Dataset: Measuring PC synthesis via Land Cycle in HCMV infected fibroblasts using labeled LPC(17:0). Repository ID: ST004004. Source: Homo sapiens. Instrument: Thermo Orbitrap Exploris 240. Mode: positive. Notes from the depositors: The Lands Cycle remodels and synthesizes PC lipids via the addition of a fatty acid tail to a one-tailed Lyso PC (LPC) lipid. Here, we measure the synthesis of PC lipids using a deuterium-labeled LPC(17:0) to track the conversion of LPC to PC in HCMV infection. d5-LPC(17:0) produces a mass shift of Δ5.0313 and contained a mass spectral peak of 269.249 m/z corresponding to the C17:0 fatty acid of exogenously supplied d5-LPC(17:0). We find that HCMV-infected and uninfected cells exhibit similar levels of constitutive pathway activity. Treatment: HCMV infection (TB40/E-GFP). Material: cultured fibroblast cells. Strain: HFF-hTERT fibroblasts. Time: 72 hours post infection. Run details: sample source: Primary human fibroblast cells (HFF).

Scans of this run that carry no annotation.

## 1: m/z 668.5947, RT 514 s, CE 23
mz,I [%]
668.5942,100

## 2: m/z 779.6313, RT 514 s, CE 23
mz,I [%]
184.0732,100
779.6307,25

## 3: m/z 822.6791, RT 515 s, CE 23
mz,I [%]
86.0964,1
184.0733,49
185.0771,4
640.6001,3
763.5850,2
764.5915,11
822.6792,100

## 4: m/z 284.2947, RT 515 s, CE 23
mz,I [%]
284.2945,100

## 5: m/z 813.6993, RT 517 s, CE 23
mz,I [%]
184.0732,100
633.6371,4
795.6854,4

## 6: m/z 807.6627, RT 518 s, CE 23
mz,I [%]
184.0734,100
807.6639,28

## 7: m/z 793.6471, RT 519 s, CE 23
mz,I [%]
184.0731,41
185.0769,4
252.2681,4
264.2682,100
265.2715,54
278.2838,17
279.2872,11
282.2783,6
603.6264,9
614.6220,9
615.6252,56
616.6342,4
617.6411,16
632.6326,5
633.6359,28

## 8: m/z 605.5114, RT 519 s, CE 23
mz,I [%]
605.5097,100

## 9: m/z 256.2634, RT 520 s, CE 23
mz,I [%]
256.2632,100

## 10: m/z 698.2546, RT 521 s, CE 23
mz,I [%]
102.1276,100
159.9040,19
171.9847,22
221.0845,77
228.9627,29
239.0957,69
295.1037,69
299.0616,22
369.1222,83
398.1421,20
491.1049,25

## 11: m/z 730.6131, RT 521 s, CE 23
mz,I [%]
85.0020,5
102.1277,30
184.0734,100
185.0544,4
228.9632,7
252.7348,4
339.2899,15
355.8152,5
392.2940,5
431.7254,4
447.9883,4
609.6893,4

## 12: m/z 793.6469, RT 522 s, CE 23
mz,I [%]
184.0732,100
793.6479,24

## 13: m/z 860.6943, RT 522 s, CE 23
mz,I [%]
184.0734,33
185.0774,4
675.6265,7
773.5051,1
802.6154,1
860.6937,100

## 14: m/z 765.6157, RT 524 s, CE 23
mz,I [%]
102.1277,5
184.0732,100
765.6151,27

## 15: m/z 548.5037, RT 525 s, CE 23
mz,I [%]
61.9504,71
68.0192,82
70.0252,74
222.7959,83
281.2638,100
389.3344,77
481.1700,82

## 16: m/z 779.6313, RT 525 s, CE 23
mz,I [%]
184.0732,100
779.6300,26

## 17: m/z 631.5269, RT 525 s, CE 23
mz,I [%]
631.5261,100

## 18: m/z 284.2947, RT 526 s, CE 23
mz,I [%]
284.2944,100

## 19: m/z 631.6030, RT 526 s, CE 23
mz,I [%]
631.5262,100

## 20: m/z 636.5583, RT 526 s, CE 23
mz,I [%]
354.3362,1
380.3504,1
618.6188,1
636.5574,100

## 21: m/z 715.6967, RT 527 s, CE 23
mz,I [%]
117.0229,13
151.1230,14
184.0731,100
202.0894,20
228.9635,17
325.1530,13
325.2748,27
326.2771,34
339.2891,27
378.2791,15
389.0863,12
391.2804,20
631.5275,22

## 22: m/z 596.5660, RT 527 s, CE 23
mz,I [%]
67.0542,1
71.0855,1
81.0698,1
83.0854,1
95.0854,1
109.1011,1
121.1013,1
123.1166,1
135.1167,1
253.2520,1
265.2527,2
332.3217,1
596.5648,100

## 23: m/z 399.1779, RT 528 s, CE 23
mz,I [%]
57.0699,1
81.0700,1
116.1070,2
127.1120,1
134.1176,2
155.1430,1
228.9697,1
380.3526,1
381.3559,1
399.1778,100

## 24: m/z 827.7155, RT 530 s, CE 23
mz,I [%]
184.0733,100
278.2840,5
279.2877,4
629.6415,4
647.6522,9
809.7036,9
827.7057,4

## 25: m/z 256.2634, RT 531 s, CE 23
mz,I [%]
256.2632,100

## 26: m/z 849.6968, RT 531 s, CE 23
mz,I [%]
184.0732,2
666.6149,2
790.6072,5
849.6957,100

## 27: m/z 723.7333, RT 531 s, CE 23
mz,I [%]
76.9009,10
100.1122,26
184.0737,40
202.0895,20
228.9633,19
244.7522,12
343.8687,10
361.2737,100
364.2615,41
439.9902,10
633.6953,13
664.4537,13
690.0475,12

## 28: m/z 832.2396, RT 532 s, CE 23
mz,I [%]
149.0449,6
184.0733,70
185.0769,10
221.0844,14
225.0425,3
239.0949,13
281.0509,13
295.1030,5
299.0616,24
341.0183,3
355.0699,100
359.0285,8
415.0363,13
429.0886,14
489.0552,4
503.1066,8
647.5973,4

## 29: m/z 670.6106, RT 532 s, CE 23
mz,I [%]
670.6091,100

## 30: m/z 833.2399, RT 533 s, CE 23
mz,I [%]
149.0449,10
184.0733,87
185.0774,12
186.0783,5
221.0843,24
222.0849,6
225.0426,9
239.0948,18
240.0960,5
281.0514,15
282.0519,5
295.1040,7
299.0612,32
300.0617,14
355.0699,100
356.0703,76
359.0285,12
360.0295,5
415.0361,12
416.0367,13
429.0880,14
430.0892,14
489.0547,4
490.0573,5
503.1046,6
504.1086,7
647.5949,7
692.6595,8

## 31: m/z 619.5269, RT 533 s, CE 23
mz,I [%]
202.0775,1
619.5279,100

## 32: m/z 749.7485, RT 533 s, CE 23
mz,I [%]
88.1120,11
184.0734,100
185.0770,16
361.2734,20
385.2737,3
387.2895,9
390.2771,5
630.6155,4
663.4564,4
703.4810,8

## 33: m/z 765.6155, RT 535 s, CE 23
mz,I [%]
102.1278,6
184.0733,100
765.6159,24

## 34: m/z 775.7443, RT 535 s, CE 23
mz,I [%]
102.1277,6
184.0734,100
185.0770,13
591.5336,5
634.6238,4

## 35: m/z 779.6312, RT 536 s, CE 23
mz,I [%]
184.0732,100
779.6288,28

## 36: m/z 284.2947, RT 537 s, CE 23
mz,I [%]
284.2945,100

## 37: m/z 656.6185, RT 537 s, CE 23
mz,I [%]
71.0860,33
111.1404,28
236.8299,30
262.2521,35
264.2679,67
281.1712,33
301.2089,32
476.4223,33
656.6233,100

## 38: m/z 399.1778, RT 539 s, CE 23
mz,I [%]
57.0698,1
116.1068,1
134.1175,1
380.3520,1
381.3558,1
399.1776,100

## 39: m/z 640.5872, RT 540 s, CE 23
mz,I [%]
71.0702,45
108.9405,36
109.1061,36
142.0342,39
186.1240,40
228.9597,44
311.2939,33
339.2893,97
377.0081,35
605.5493,100
622.6143,50
640.5942,99

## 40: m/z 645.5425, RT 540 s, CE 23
mz,I [%]
645.5421,100

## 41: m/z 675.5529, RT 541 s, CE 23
mz,I [%]
675.5519,100

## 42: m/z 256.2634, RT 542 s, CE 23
mz,I [%]
256.2632,100

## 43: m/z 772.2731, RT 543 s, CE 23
mz,I [%]
149.0449,6
167.0559,3
184.0733,100
221.0844,28
225.0428,8
239.0949,23
281.0515,5
295.1030,27
299.0619,10
355.0702,3
369.1216,25

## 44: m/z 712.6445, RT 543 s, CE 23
mz,I [%]
228.9701,64
241.9915,37
349.2736,65
471.0312,49
614.5220,55
712.6376,100

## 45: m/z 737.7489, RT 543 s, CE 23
mz,I [%]
184.0733,100
277.2527,6
361.2737,79
378.2779,20
512.4967,6
581.8893,6
613.5146,10
633.3928,7

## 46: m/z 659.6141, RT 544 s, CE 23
mz,I [%]
658.6083,2
659.6130,100

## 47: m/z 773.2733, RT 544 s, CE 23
mz,I [%]
184.0734,100
221.0842,7
239.0949,7
295.1032,7
296.1050,4
369.1223,5
370.1238,3

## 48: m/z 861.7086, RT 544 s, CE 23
mz,I [%]
102.1279,5
171.8886,3
184.0733,100
185.0775,4
229.2280,3
443.2308,4
567.9935,3
573.6791,3
804.6216,6

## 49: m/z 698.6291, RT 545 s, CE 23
mz,I [%]
98.9166,4
102.1276,22
103.0665,4
175.0151,4
221.0847,8
222.0341,5
228.9635,7
239.0954,7
261.0743,5
295.1038,7
363.6749,4
369.1240,6
698.6230,100

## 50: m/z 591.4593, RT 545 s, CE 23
mz,I [%]
591.4603,37
591.5323,100

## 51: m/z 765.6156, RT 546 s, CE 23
mz,I [%]
102.1277,7
184.0732,100
765.6156,27
